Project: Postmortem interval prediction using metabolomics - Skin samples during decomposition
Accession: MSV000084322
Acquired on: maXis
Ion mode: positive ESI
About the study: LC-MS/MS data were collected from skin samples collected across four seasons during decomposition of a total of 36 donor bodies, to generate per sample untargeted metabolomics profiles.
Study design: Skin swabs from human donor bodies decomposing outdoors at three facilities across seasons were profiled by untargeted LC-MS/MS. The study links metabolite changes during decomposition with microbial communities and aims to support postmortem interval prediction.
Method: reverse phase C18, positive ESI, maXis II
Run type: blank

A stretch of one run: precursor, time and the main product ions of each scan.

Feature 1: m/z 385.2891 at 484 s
209.104(708)
245.124(999)
317.015(347)
345.141(264)
383.243(777)
383.273(361)

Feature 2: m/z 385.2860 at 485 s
130.050(35)
131.036(27)
165.080(44)
231.068(36)
245.125(83)
246.129(40)
301.804(16)
338.305(41)
383.237(57)
383.271(22)
385.287(999)

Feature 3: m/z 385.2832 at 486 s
93.993(13)
133.015(22)
169.040(64)
189.101(42)
193.025(29)
201.021(39)
216.909(39)
245.093(90)
245.126(104)
246.135(25)
263.138(27)
338.345(38)
339.144(36)
371.310(37)
383.089(60)
383.133(37)
383.197(40)
383.251(27)
383.297(62)
385.286(999)

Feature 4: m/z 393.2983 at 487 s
125.102(113)
174.978(171)
235.040(135)
237.217(146)
251.053(85)
261.111(248)
275.125(105)
325.195(94)
337.065(88)
337.091(121)
337.126(234)
340.351(88)
353.310(107)
391.238(80)
393.301(999)

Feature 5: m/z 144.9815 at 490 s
121.967(999)
123.968(136)
127.077(187)
131.931(210)
144.985(622)

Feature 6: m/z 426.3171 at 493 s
173.132(24)
180.996(24)
231.217(20)
245.128(84)
277.211(20)
385.228(172)
385.284(999)
386.282(172)
387.259(25)
387.296(30)
403.276(21)

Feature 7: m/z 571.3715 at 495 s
159.968(45)
215.125(26)
233.073(32)
241.083(30)
259.147(36)
261.106(112)
264.269(24)
305.156(9)
306.083(26)
337.054(26)
337.107(97)
349.246(40)
363.258(39)
365.037(30)
365.134(85)
366.322(11)
367.220(47)
367.257(44)
385.277(51)
395.365(22)
425.195(11)
431.135(27)
431.214(214)
432.223(53)
432.674(19)
433.046(18)
474.370(24)
530.047(37)
568.338(24)
569.027(24)
569.352(38)
571.374(999)

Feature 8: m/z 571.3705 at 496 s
163.109(17)
177.031(19)
191.044(19)
226.956(23)
245.115(27)
261.106(24)
277.181(21)
286.259(21)
305.088(60)
306.073(20)
322.913(21)
337.056(25)
337.106(49)
338.081(20)
338.119(19)
349.187(33)
349.224(16)
365.130(62)
366.135(25)
367.240(47)
369.265(22)
377.301(28)
431.058(15)
431.161(54)
431.216(135)
432.216(30)
433.057(13)
433.246(20)
445.218(33)
445.335(19)
529.320(25)
555.406(13)
568.590(34)
569.538(21)
569.795(21)
571.373(999)

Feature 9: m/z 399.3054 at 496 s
149.136(361)
182.206(125)
221.096(333)
223.050(125)
228.223(326)
243.214(173)
275.790(125)
289.298(340)
337.115(999)
337.183(236)
339.122(305)
355.000(437)

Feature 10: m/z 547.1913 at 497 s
111.039(93)
139.072(150)
183.099(102)
185.091(76)
198.916(80)
205.086(61)
217.034(69)
223.150(76)
231.109(80)
233.063(78)
255.198(56)
265.079(117)
273.216(61)
283.221(93)
317.921(84)
327.255(321)
336.979(74)
337.063(95)
337.106(999)
338.110(238)
339.113(72)
343.215(61)
349.282(95)
403.295(69)
409.198(95)
423.250(43)
545.237(61)
545.323(50)

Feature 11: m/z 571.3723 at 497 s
129.057(20)
161.057(37)
193.128(16)
207.068(21)
226.950(19)
229.134(19)
259.092(32)
261.096(65)
287.066(29)
305.019(23)
305.056(13)
313.174(28)
313.266(14)
325.201(19)
337.026(26)
337.111(74)
339.050(26)
349.218(20)
356.328(25)
365.134(83)
367.249(46)
381.268(27)
430.819(12)
431.044(22)
431.167(17)
431.220(167)
432.200(30)
433.207(25)
433.988(16)
445.220(20)
448.255(18)
492.869(28)
529.000(15)
566.266(13)
568.543(27)
571.371(999)

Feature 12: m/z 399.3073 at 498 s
98.986(892)
135.121(821)
163.079(642)
184.889(678)
190.904(749)
279.247(625)
299.158(946)
337.109(642)
397.326(713)
397.367(999)

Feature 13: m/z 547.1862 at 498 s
101.061(40)
129.038(32)
137.044(55)
162.908(46)
169.065(55)
181.082(42)
183.104(65)
188.920(35)
201.113(66)
217.085(40)
233.075(137)
255.073(59)
256.195(55)
265.078(78)
267.160(42)
276.044(62)
277.167(44)
285.818(58)
323.162(49)
327.239(86)
337.024(105)
337.043(89)
337.106(999)
338.064(60)
338.096(128)
339.094(52)
340.097(42)
351.026(45)
385.282(57)
405.148(33)
405.237(49)
409.241(201)
412.816(34)
423.260(49)
485.082(33)
490.765(46)

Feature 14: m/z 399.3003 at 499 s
82.925(98)
123.004(118)
137.134(204)
171.031(163)
218.871(127)
259.133(245)
333.380(136)
337.104(296)
338.102(236)
339.193(148)
397.369(151)
399.304(999)

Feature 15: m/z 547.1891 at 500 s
137.031(48)
155.041(127)
233.074(87)
234.219(31)
255.117(67)
255.184(58)
264.265(63)
265.076(139)
269.021(153)
277.130(31)
277.186(103)
287.995(74)
307.129(53)
310.017(51)
327.259(67)
334.273(48)
336.924(67)
337.105(999)
337.419(51)
338.061(69)
338.105(182)
338.686(39)
340.181(31)
341.263(69)
347.302(91)
405.205(60)
405.239(108)
405.259(98)
405.762(65)
408.773(36)
409.194(79)
409.223(57)
412.210(75)

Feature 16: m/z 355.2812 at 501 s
95.085(125)
168.054(46)
216.925(115)
222.255(56)
310.325(120)
331.298(112)
333.294(97)
333.788(46)
355.283(999)

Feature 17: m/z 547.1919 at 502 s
129.061(65)
137.030(24)
169.130(63)
179.082(81)
233.062(96)
233.092(139)
233.115(67)
265.090(188)
273.246(25)
301.889(35)
327.213(65)
327.248(39)
335.229(57)
336.951(72)
337.002(42)
337.033(47)
337.107(999)
337.360(31)
338.074(120)
338.112(164)
339.105(72)
340.269(38)
365.132(68)
391.900(31)
409.239(86)
410.229(79)

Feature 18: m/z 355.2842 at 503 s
196.864(521)
295.162(999)
350.304(709)

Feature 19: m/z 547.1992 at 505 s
129.057(69)
209.082(63)
215.069(81)
233.084(177)
234.032(61)
237.088(55)
273.171(63)
327.234(61)
336.035(116)
337.017(47)
337.104(999)
337.235(25)
338.097(275)
340.956(49)
341.324(23)
343.264(53)
364.814(21)
365.117(87)
365.149(32)
372.412(41)
406.244(61)
500.035(27)
501.227(33)
545.297(33)

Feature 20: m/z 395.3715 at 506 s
106.074(196)
150.135(171)
159.116(131)
173.132(148)
177.160(133)
185.128(146)
195.122(101)
203.181(121)
213.155(88)
224.095(108)
228.185(83)
241.175(128)
255.219(88)
256.213(111)
257.229(146)
301.292(141)
311.255(106)
329.292(133)
329.334(128)
337.101(141)
338.084(63)
338.117(83)
339.105(88)
361.272(55)
377.268(186)
393.147(93)
393.356(118)
395.366(999)

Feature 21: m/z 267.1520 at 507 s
82.935(675)
179.097(661)
238.914(999)
265.138(580)

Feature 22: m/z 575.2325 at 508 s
169.105(111)
171.097(54)
195.140(84)
233.078(80)
243.091(56)
261.081(91)
261.112(369)
261.157(80)
263.133(60)
264.260(61)
277.204(91)
295.238(147)
325.207(126)
336.964(57)
337.107(999)
338.085(130)
338.119(193)
342.262(47)
365.002(64)
365.138(500)
366.147(314)
367.144(114)
369.255(39)
387.188(27)
448.954(31)
537.963(59)
572.385(90)
573.274(59)
573.351(63)
573.417(56)

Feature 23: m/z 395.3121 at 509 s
85.099(119)
133.098(108)
155.021(189)
161.154(48)
173.136(108)
186.100(112)
198.020(86)
223.150(84)
226.929(183)
337.036(51)
337.104(642)
338.094(136)
338.118(196)
339.093(101)
378.325(110)
392.468(64)
393.164(24)
393.266(99)
395.309(999)

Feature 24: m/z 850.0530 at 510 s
101.098(283)
195.088(189)
265.085(199)
283.227(288)
284.210(189)
284.249(259)
289.999(333)
320.232(298)
320.990(278)
337.038(358)
337.083(581)
337.106(547)
338.114(259)
341.106(159)
346.017(239)
365.097(224)
366.146(244)
496.885(159)
516.332(169)
534.401(149)
554.369(174)
563.392(199)
635.971(199)
641.004(164)
654.470(204)
659.502(184)
675.960(273)
676.865(159)
690.377(253)
701.569(179)
729.410(249)
795.530(154)
807.746(204)
807.951(308)
808.013(999)
848.486(164)

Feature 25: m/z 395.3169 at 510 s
81.075(177)
119.077(94)
123.110(153)
125.098(150)
133.064(111)
149.061(202)
249.089(209)
311.081(118)
337.052(157)
337.103(999)
338.100(250)
366.724(70)
377.323(122)
379.281(150)
393.280(198)

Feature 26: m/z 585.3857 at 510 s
173.020(37)
175.126(51)
233.068(56)
233.169(49)
247.144(33)
256.150(17)
269.206(58)
293.030(24)
309.094(38)
341.262(24)
346.952(39)
351.191(48)
363.259(64)
364.244(59)
364.271(63)
381.274(32)
382.270(55)
407.342(40)
430.803(32)
445.097(32)
445.155(56)
445.237(145)
446.209(20)
446.239(27)
447.241(33)
454.361(31)
474.940(20)
511.295(47)
548.956(18)
551.000(30)
583.234(66)
583.429(29)
585.383(999)

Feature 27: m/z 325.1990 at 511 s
261.866(108)
266.998(95)
277.068(42)
287.074(135)
305.153(130)
323.191(79)
325.201(999)

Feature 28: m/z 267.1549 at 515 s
160.108(129)
208.044(96)
209.143(35)
233.196(77)
265.116(118)
267.158(999)

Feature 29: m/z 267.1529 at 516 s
109.068(395)
138.102(999)
147.124(766)
171.126(395)
233.199(616)
265.106(441)

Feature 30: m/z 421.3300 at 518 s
180.998(211)
217.191(116)
219.035(96)
242.846(52)
255.070(148)
281.070(104)
311.142(148)
325.305(145)
365.123(84)
366.141(81)
421.325(999)

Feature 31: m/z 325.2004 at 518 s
173.102(698)
213.069(999)
261.879(151)
263.219(930)
309.188(739)

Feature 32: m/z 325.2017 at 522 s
90.979(999)
108.008(745)
124.084(908)
209.144(963)
261.891(908)
265.257(727)
323.155(945)
323.190(636)

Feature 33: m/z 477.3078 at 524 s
93.970(50)
196.998(173)
198.999(57)
208.918(40)
267.149(45)
297.307(25)
309.207(124)
310.934(72)
337.061(35)
337.106(155)
337.155(312)
338.112(59)
338.153(93)
355.172(61)
364.150(68)
415.228(99)
421.333(86)
475.391(63)
477.305(999)

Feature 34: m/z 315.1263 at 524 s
105.036(97)
149.014(144)
149.037(274)
149.063(999)
193.020(83)
221.106(100)

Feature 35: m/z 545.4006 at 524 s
140.959(19)
148.045(51)
175.016(43)
185.119(129)
190.998(56)
191.066(54)
209.009(53)
233.067(59)
233.096(45)
235.031(51)
247.073(53)
255.225(57)
265.046(86)
265.081(614)
266.073(104)
286.274(57)
337.019(53)
337.083(155)
337.115(270)
338.109(116)
349.243(54)
405.135(31)
405.173(70)
405.236(382)
405.308(23)
406.227(59)
418.028(37)
441.333(38)
455.325(32)
542.540(26)
543.385(40)
543.430(29)
543.544(41)
545.396(999)

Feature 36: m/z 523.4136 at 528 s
98.977(253)
115.068(124)
124.980(130)
145.126(541)
163.081(141)
169.027(199)
187.018(127)
187.039(812)
188.024(98)
190.904(89)
209.878(193)
243.100(769)
244.082(92)
244.104(176)
260.790(52)
283.147(150)
284.160(95)
337.090(124)
337.112(164)
365.106(86)
366.143(124)
383.176(121)
383.258(999)
384.258(55)
385.227(124)
441.277(49)
446.439(98)
487.072(101)
521.372(63)
521.458(43)

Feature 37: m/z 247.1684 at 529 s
80.954(256)
107.054(256)
124.062(301)
124.090(999)
165.103(208)
202.067(212)
203.152(149)
206.135(238)
247.170(758)

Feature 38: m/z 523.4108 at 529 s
98.985(154)
111.119(165)
117.085(132)
145.095(214)
145.125(156)
169.008(110)
169.030(115)
175.125(132)
187.036(145)
206.126(145)
206.982(154)
243.043(154)
243.101(980)
277.215(107)
315.143(123)
337.101(220)
365.108(85)
366.127(91)
383.258(478)
383.691(30)
384.242(107)
384.740(33)
442.955(85)
480.920(91)
503.329(145)
506.391(121)
508.482(135)
523.414(999)

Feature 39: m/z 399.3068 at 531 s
129.057(294)
192.011(79)
255.179(183)
255.989(29)
256.192(140)
256.272(35)
335.130(77)
337.075(129)
337.115(167)
357.143(56)
381.310(65)
383.349(106)
397.261(100)
397.386(44)
399.310(999)

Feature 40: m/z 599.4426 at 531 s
101.062(184)
129.051(469)
147.066(128)
169.213(34)
183.093(75)
201.105(226)
201.125(165)
202.119(98)
243.095(96)
255.195(595)
256.159(84)
273.209(168)
283.950(88)
309.269(71)
311.158(77)
327.219(318)
327.254(999)
328.261(119)
329.163(113)
337.051(84)
337.118(84)
345.211(128)
345.268(266)
363.189(90)
365.142(96)
391.144(88)
397.209(115)
455.293(228)
473.299(283)
474.288(92)
596.353(50)
597.637(38)
599.444(293)
